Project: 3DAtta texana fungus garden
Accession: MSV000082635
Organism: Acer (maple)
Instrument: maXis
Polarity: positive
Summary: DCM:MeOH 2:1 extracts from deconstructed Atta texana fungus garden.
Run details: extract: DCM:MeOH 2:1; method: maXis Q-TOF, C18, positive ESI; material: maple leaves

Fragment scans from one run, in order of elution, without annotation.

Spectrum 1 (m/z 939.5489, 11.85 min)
**Low (≤ 10 %)** 223.0724 / 404.1894 / 524.1621 / 555.2556 / 558.1960 / 559.2090 / 574.2119 / 575.2166 / 576.2071 / 586.1420 / 587.2081 / 588.2263 / 597.2076 / 603.2608 / 631.0211 / 632.2214 / 647.2417 / 648.2449 / 657.3021 / 662.2474 / 663.1762 / 663.2480 / 870.6981 / 935.5906 / 936.5962 / 936.6886 / 936.7484 / 937.5920 / 937.6748 / 939.5377
**Mid (10–40 %)** 556.1961 / 557.1952 / 630.2310 / 631.2286 / 661.2555
**High (> 40 %)** 629.2258

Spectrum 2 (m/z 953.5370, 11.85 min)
**Low (≤ 10 %)** 166.0573 / 190.1291 / 339.1121 / 345.1839 / 366.1555 / 517.2204 / 529.2079 / 531.2366 / 568.2026 / 573.1984 / 581.2322 / 584.2043 / 586.1899 / 599.2327 / 605.5602 / 607.2509 / 608.2673 / 613.2798 / 614.2604 / 621.2222 / 629.3203 / 630.3232 / 645.2231 / 677.2418 / 679.3492 / 888.6037 / 902.1742 / 907.6079 / 909.5953 / 920.5577
**Mid (10–40 %)** 528.2281 / 644.2224 / 675.2521 / 676.2469 / 953.5510
**High (> 40 %)** 643.2206

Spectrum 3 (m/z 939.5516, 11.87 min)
**Low (≤ 10 %)** 185.1122 / 238.0785 / 320.2253 / 551.2576 / 556.1249 / 559.1968 / 570.1895 / 571.2086 / 574.1634 / 574.2100 / 575.2167 / 576.2148 / 588.2123 / 597.1968 / 624.2817 / 628.2523 / 632.2313 / 639.3027 / 648.2346 / 649.2335 / 657.2911 / 662.2474 / 663.2614 / 935.5561 / 935.6111 / 936.5911 / 939.5623
**Mid (10–40 %)** 557.1956 / 558.1936 / 587.2175 / 631.2310 / 647.2457 / 661.2484
**High (> 40 %)** 556.1988 / 629.2249 / 630.2256

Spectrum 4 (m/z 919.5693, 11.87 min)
**Low (≤ 10 %)** 495.2422 / 554.2714 / 640.2979 / 644.2698
**Mid (10–40 %)** 537.2530 / 547.2234 / 552.2671 / 565.2424 / 566.2549 / 575.2421 / 577.2386 / 581.2357 / 582.2465 / 583.2545 / 584.2504 / 597.2686 / 598.2711 / 598.3091 / 599.2964 / 600.2841 / 608.2670 / 609.2369 / 610.2234 / 610.2534 / 621.2781 / 639.2841 / 642.2690 / 843.5444 / 886.5594 / 887.5553 / 917.5854
**High (> 40 %)** 606.2452 / 607.2526 / 641.2624 / 885.5541 / 919.5773

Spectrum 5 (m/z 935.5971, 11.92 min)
**Low (≤ 10 %)** 221.1612 / 332.1862 / 503.2191 / 524.1800 / 531.3360 / 533.2280 / 551.3485 / 556.1061 / 556.3635 / 557.2021 / 575.2110 / 588.2180 / 597.1885 / 623.2517 / 626.2740 / 631.2358 / 639.2972 / 641.2968 / 648.2196 / 653.2335 / 657.3288 / 901.7149 / 933.4440 / 933.8610
**Mid (10–40 %)** 533.2796 / 551.2571 / 574.2141 / 593.2781 / 594.2798 / 630.2284 / 654.2652 / 661.2576 / 933.5828 / 935.5894
**High (> 40 %)** 556.2000 / 629.2272

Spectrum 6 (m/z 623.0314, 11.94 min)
**Mid (10–40 %)** 290.9189 / 310.9562 / 351.9657 / 371.9485 / 433.9722 / 539.9880 / 619.4425
**High (> 40 %)** 123.0094 / 188.9751 / 191.1022 / 218.1225 / 329.9484 / 331.9472 / 372.9659 / 373.9620 / 415.9665 / 475.9845 / 477.9265 / 540.0186 / 558.0371 / 620.3912

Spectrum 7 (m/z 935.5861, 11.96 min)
**Low (≤ 10 %)** 115.0786 / 119.0836 / 221.2222 / 313.2947 / 357.1235 / 368.1890 / 408.2053 / 497.3034 / 525.1610 / 539.2421 / 551.2684 / 597.2728 / 623.2191 / 627.2328 / 631.1852 / 647.2310 / 655.2837 / 830.5554 / 899.5151 / 901.5508 / 931.5361 / 931.5890 / 933.6257
**Mid (10–40 %)** 557.2006 / 574.2087 / 630.2230 / 639.2928 / 640.2814 / 653.2675 / 657.2931 / 659.2792 / 831.5827 / 859.5768 / 935.5914
**High (> 40 %)** 556.1912 / 629.2223

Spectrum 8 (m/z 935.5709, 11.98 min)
**Low (≤ 10 %)** 237.1727 / 261.1241 / 277.2196 / 370.1376 / 451.2448 / 482.2830 / 494.2748 / 583.2764 / 587.2113 / 593.2303 / 597.2162 / 597.2682 / 616.2511 / 623.2672 / 639.2024 / 647.2232 / 652.2046 / 653.3171 / 656.3109 / 657.2733 / 657.3353 / 831.5688 / 901.5389 / 902.5239 / 905.5594 / 906.5574
**Mid (10–40 %)** 551.2648 / 556.1929 / 557.1988 / 574.2042 / 630.2230 / 639.2864 / 932.5754 / 933.5662
**High (> 40 %)** 629.2238 / 661.2480

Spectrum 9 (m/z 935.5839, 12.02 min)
**Low (≤ 10 %)** 233.1091 / 267.1411 / 305.0988 / 327.2182 / 327.2418 / 414.2312 / 479.3635 / 489.2601 / 492.1501 / 494.2676 / 552.2731 / 566.2624 / 569.1945 / 575.2096 / 587.1971 / 624.2709 / 639.2612 / 640.2792 / 647.2343 / 654.2700 / 656.2788 / 657.2932 / 658.3059 / 659.2716 / 659.2996 / 661.3210 / 663.2739 / 705.5417 / 870.5717
**Mid (10–40 %)** 551.2607 / 574.2111 / 630.2291 / 661.2463
**High (> 40 %)** 556.1944 / 629.2250 / 935.5840

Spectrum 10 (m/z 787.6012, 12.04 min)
**Low (≤ 10 %)** 111.1180 / 162.1377 / 164.0219 / 173.1375 / 183.1188 / 186.1806 / 187.0850 / 190.1586 / 191.1735 / 203.1716 / 214.1559 / 271.2333 / 291.1928 / 296.2344 / 307.1611 / 335.2557 / 337.2732 / 339.3054 / 425.3404 / 446.2008 / 489.2773 / 515.3259 / 587.3528 / 598.5690 / 623.6285 / 651.3751 / 785.0872 / 785.3701 / 785.4891 / 786.0896
**Mid (10–40 %)** 177.1625 / 297.1537 / 333.2498 / 748.6396
**High (> 40 %)** 187.0338 / 787.6063

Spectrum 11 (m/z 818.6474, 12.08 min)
**Low (≤ 10 %)** 107.0830 / 109.0992 / 125.0846 / 134.9783 / 137.1325 / 161.1345 / 173.1280 / 187.1479 / 191.1431 / 207.1468 / 214.1667 / 224.0866 / 231.2033 / 306.1360 / 308.1346 / 324.1505 / 352.1348 / 372.2520 / 393.2825 / 436.2697 / 464.2538 / 471.1381 / 549.3776 / 551.4137 / 551.4451 / 552.4203 / 660.5076 / 661.5061 / 707.5504 / 815.6061
**Mid (10–40 %)** 392.2772 / 504.4053 / 550.4053 / 662.5321 / 706.5208
**High (> 40 %)** 818.6511

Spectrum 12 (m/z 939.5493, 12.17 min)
**Low (≤ 10 %)** 558.1963 / 559.2001 / 569.2033 / 574.2050 / 575.2130 / 576.2067 / 587.2117 / 588.2164 / 597.1961 / 598.1978 / 632.2224 / 633.2310 / 639.2758 / 647.2378 / 648.2354 / 649.2396 / 657.2913 / 662.2552 / 663.2578 / 664.2619 / 935.5908 / 936.5936 / 937.5964 / 939.5492
**Mid (10–40 %)** 557.1984 / 631.2260 / 661.2535
**High (> 40 %)** 556.1954 / 629.2247 / 630.2281

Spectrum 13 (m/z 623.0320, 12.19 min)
**Low (≤ 10 %)** 125.9912 / 269.9367 / 289.9420 / 290.9257 / 291.9395 / 311.9456 / 329.9574 / 351.9617 / 391.9821 / 395.9658 / 457.9858 / 478.9885 / 495.9994 / 602.0156
**Mid (10–40 %)** 331.9523 / 393.9694 / 413.9725 / 415.9702 / 455.9875 / 475.9910 / 477.9910 / 541.0078 / 558.0165
**High (> 40 %)** 540.0059 / 623.0325

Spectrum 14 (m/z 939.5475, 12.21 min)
**Low (≤ 10 %)** 524.1713 / 558.1976 / 559.2018 / 574.2059 / 575.2095 / 576.2075 / 587.2104 / 588.2163 / 589.2109 / 597.1990 / 632.2273 / 647.2353 / 648.2369 / 662.2526 / 663.2508 / 939.5486
**Mid (10–40 %)** 557.1974 / 631.2256 / 661.2518
**High (> 40 %)** 556.1953 / 629.2236 / 630.2277

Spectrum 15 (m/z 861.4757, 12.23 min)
**Low (≤ 10 %)** 126.9502 / 198.9740 / 245.2225 / 270.9820 / 271.9937 / 284.0216 / 285.0279 / 301.2106 / 313.2726 / 323.1957 / 512.2408 / 573.4829 / 575.4982 / 576.5112 / 577.5085 / 583.2523 / 584.2562 / 596.4652 / 597.4786 / 598.4900 / 599.4902 / 605.2363 / 606.2375 / 607.2467 / 608.2274 / 615.4942 / 635.4616 / 636.4836 / 637.4755 / 791.4803 / 857.4976 / 858.5193 / 859.4626 / 859.5438
**Mid (10–40 %)** 283.0172
**High (> 40 %)** 861.4771

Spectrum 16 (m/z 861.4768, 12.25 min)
**Low (≤ 10 %)** 198.9755 / 226.9496 / 270.9864 / 284.0214 / 285.0237 / 288.9937 / 301.0300 / 301.2162 / 323.1993 / 329.0334 / 335.2589 / 503.2923 / 574.4813 / 575.4948 / 576.4931 / 577.5078 / 578.5128 / 584.2597 / 585.2535 / 597.4844 / 598.4878 / 599.4983 / 605.1172 / 606.2353 / 607.2435 / 635.4641 / 792.4737 / 793.4916 / 793.5256 / 857.5095 / 858.5104 / 859.5146
**Mid (10–40 %)** 283.0185 / 583.2557 / 605.2369
**High (> 40 %)** 861.4761

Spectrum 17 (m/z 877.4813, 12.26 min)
**Low (≤ 10 %)** 123.1159 / 158.9655 / 207.2086 / 208.0018 / 226.9517 / 239.2370 / 268.9796 / 283.0167 / 287.9924 / 288.9902 / 290.0018 / 301.2128 / 306.0006 / 313.2822 / 323.1953 / 437.1995 / 455.2110 / 459.1880 / 573.4824 / 574.4839 / 575.5100 / 595.4728 / 596.4807 / 599.2484 / 613.4811 / 621.2460 / 622.2404 / 715.4277 / 873.7495 / 875.4811
**Mid (10–40 %)** 305.0012
**High (> 40 %)** 286.9891 / 877.4822

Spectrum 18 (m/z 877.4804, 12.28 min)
**Low (≤ 10 %)** 194.9998 / 233.1266 / 268.9803 / 283.0191 / 284.0199 / 287.9948 / 288.9971 / 305.9905 / 313.2705 / 323.1904 / 349.8602 / 404.9385 / 437.1976 / 439.2116 / 459.1908 / 474.7057 / 573.4822 / 597.4786 / 597.5720 / 599.2546 / 600.2632 / 603.2341 / 617.4549 / 621.2313 / 622.2363 / 623.2393 / 716.4327 / 737.4283 / 791.4884 / 811.4942 / 875.4983 / 875.6619 / 875.7640
**Mid (10–40 %)** 305.0016
**High (> 40 %)** 286.9891 / 877.4813

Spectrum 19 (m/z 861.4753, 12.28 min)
**Low (≤ 10 %)** 95.0861 / 159.0957 / 244.2139 / 285.0258 / 286.0239 / 287.0439 / 573.4954 / 574.4902 / 575.4965 / 576.4875 / 576.5284 / 577.5054 / 578.5236 / 583.2562 / 584.2467 / 585.2635 / 596.4677 / 597.4722 / 598.4963 / 599.4958 / 600.5115 / 606.2285 / 607.2605 / 608.2509 / 622.0336 / 635.4692 / 737.4203 / 789.6122 / 791.4513 / 857.5117 / 858.5169 / 859.4991
**Mid (10–40 %)** 284.0216 / 605.2343
**High (> 40 %)** 283.0182 / 861.4763

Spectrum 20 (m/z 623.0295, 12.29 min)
**Low (≤ 10 %)** 267.9423 / 269.9365 / 287.9459 / 289.9381 / 290.9272 / 291.9333 / 309.9518 / 311.9417 / 329.9544 / 331.9522 / 351.9591 / 353.9574 / 371.9722 / 373.9664 / 413.9761 / 415.9749 / 457.9760 / 478.9867 / 519.9912 / 541.0141 / 602.0152
**Mid (10–40 %)** 393.9708 / 455.9857 / 475.9953 / 477.9885 / 558.0160
**High (> 40 %)** 540.0068 / 623.0323

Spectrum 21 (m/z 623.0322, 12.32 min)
**Low (≤ 10 %)** 125.9907 / 204.9712 / 245.9356 / 247.9336 / 269.9332 / 274.9286 / 287.9467 / 289.9427 / 290.9237 / 291.9463 / 329.9561 / 331.9508 / 333.9491 / 351.9588 / 352.9436 / 353.9539 / 373.9629 / 416.9544 / 457.9795 / 476.9875 / 478.9859
**Mid (10–40 %)** 393.9700 / 413.9760 / 415.9729 / 455.9861 / 475.9922 / 477.9868 / 541.0063 / 558.0167
**High (> 40 %)** 540.0050 / 623.0316

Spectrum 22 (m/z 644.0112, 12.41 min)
**Low (≤ 10 %)** 105.0713 / 107.0883 / 163.1452 / 175.0270 / 207.9777 / 216.8421 / 264.9187 / 274.8975 / 297.9507 / 311.9831 / 355.0262 / 360.9854 / 372.9101 / 398.4236 / 406.8029 / 416.7260 / 426.2744 / 433.3949 / 434.0012 / 438.7440 / 440.6503 / 474.8185 / 519.7923 / 523.7976 / 547.7126 / 561.9394 / 596.0637
**Mid (10–40 %)** 123.1016 / 125.0526 / 216.1408 / 298.3240 / 374.9961 / 487.0137 / 505.3887 / 530.3701
**High (> 40 %)** 644.0109

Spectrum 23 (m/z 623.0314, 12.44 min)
**Low (≤ 10 %)** 125.9905 / 269.9358 / 287.9488 / 289.9445 / 291.9372 / 311.9471 / 329.9593 / 331.9534 / 351.9610 / 353.9566 / 373.9629 / 395.9676 / 457.9865 / 478.9857 / 494.0067
**Mid (10–40 %)** 393.9704 / 413.9762 / 415.9718 / 455.9862 / 475.9927 / 477.9881 / 541.0078 / 558.0159
**High (> 40 %)** 540.0047 / 623.0316

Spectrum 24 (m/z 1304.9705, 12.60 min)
**Low (≤ 10 %)** 132.9318 / 195.9657 / 233.1491 / 267.1606 / 437.3557 / 499.0240 / 501.9118 / 622.0314 / 623.0531 / 630.5319 / 665.6169 / 683.9781 / 685.9547 / 711.9584 / 712.9854 / 714.9701 / 715.9337 / 797.1938 / 811.8909 / 853.1069 / 903.0376 / 907.0126 / 908.4044 / 924.5679 / 925.6124 / 1076.7031 / 1157.5428 / 1213.1794 / 1248.7905 / 1263.3247
**Mid (10–40 %)** 683.9337 / 702.9629 / 703.9683 / 704.9683 / 1304.9709
**High (> 40 %)** 701.9619

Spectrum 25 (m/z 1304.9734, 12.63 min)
**Low (≤ 10 %)** 266.9079 / 291.2304 / 311.0914 / 324.9061 / 335.0083 / 454.7536 / 493.1316 / 501.6841 / 621.9865 / 622.0242 / 682.6019 / 683.8708 / 685.8942 / 685.9309 / 685.9797 / 702.4781 / 703.8885 / 704.0493 / 704.9406 / 704.9830 / 706.0175 / 711.9727 / 712.9615 / 713.9634 / 747.9457 / 788.6890 / 918.8730 / 935.9279 / 1065.7543 / 1128.9749 / 1155.2958
**Mid (10–40 %)** 683.9495 / 702.9618 / 1304.9741
**High (> 40 %)** 701.9608 / 703.9630

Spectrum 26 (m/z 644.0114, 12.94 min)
**Low (≤ 10 %)** 133.9690 / 191.9552 / 208.9559 / 251.9450 / 254.8318 / 273.9802 / 277.0017 / 278.9312 / 285.0935 / 314.7883 / 320.9530 / 330.9929 / 349.9535 / 362.8167 / 367.8279 / 376.9755 / 381.2699 / 395.7515 / 425.8934 / 452.9246 / 460.7843 / 467.6525 / 476.9764 / 477.9941 / 501.9990 / 519.0129 / 537.3807 / 547.8181 / 573.0105 / 582.0483 / 583.0413 / 585.7388 / 609.0903 / 642.4650
**Mid (10–40 %)** 602.0215
**High (> 40 %)** 644.0118

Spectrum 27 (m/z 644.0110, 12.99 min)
**Low (≤ 10 %)** 204.8966 / 205.0970 / 232.9316 / 247.9071 / 256.9149 / 282.8653 / 350.9578 / 362.8386 / 364.9615 / 386.9274 / 391.9695 / 427.9109 / 432.8989 / 468.9622 / 493.0199 / 499.9894 / 520.0085 / 549.6976 / 563.0148 / 617.9805 / 619.9994
**Mid (10–40 %)** 602.0195
**High (> 40 %)** 644.0129

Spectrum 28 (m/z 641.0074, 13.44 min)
**Mid (10–40 %)** 105.9881 / 207.0478 / 215.0213 / 221.0743 / 304.9436 / 337.8558 / 381.0823 / 388.9944 / 393.9795 / 400.2462 / 444.8919 / 487.0508 / 497.7800 / 577.9679 / 582.0020 / 596.8969 / 603.0179 / 603.1266 / 622.0524 / 623.0562 / 630.9938
**High (> 40 %)** 602.0274

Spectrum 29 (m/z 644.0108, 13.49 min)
**Low (≤ 10 %)** 232.9090 / 286.9730 / 309.1382 / 309.9702 / 341.1623 / 363.2920 / 364.3008 / 373.9506 / 399.0395 / 406.0650 / 428.7750 / 455.9849 / 462.8145 / 476.9827 / 486.7679 / 509.8625 / 512.9228 / 523.9893 / 540.0001 / 542.0148 / 562.0156 / 562.9993 / 602.0927 / 622.0391
**Mid (10–40 %)** 518.0131 / 602.0228 / 603.0219
**High (> 40 %)** 644.0060

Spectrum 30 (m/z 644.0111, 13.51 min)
**Low (≤ 10 %)** 131.0087 / 172.0382 / 175.0444 / 185.9012 / 223.9651 / 248.0683 / 268.9859 / 286.1252 / 366.8924 / 371.9786 / 385.2598 / 393.9567 / 396.9390 / 402.9331 / 491.9869 / 507.2959 / 508.8716 / 521.9585 / 539.9656 / 542.0106 / 546.8990 / 570.7859 / 582.0186 / 603.0236 / 622.0324 / 637.9946 / 639.8941 / 639.9699
**Mid (10–40 %)** 602.0190
**High (> 40 %)** 644.0122

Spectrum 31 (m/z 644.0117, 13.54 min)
**Low (≤ 10 %)** 192.9643 / 211.0295 / 246.0009 / 288.9952 / 291.1613 / 334.9377 / 351.0082 / 376.9266 / 393.9657 / 396.9374 / 416.9801 / 419.1012 / 434.0426 / 455.9825 / 467.9670 / 471.1390 / 492.0591 / 520.0130 / 540.0005 / 540.8696 / 543.0927 / 568.9302 / 582.0112 / 599.9776 / 603.0392 / 639.9515 / 640.9839 / 641.0569
**Mid (10–40 %)** 602.0247
**High (> 40 %)** 644.0110
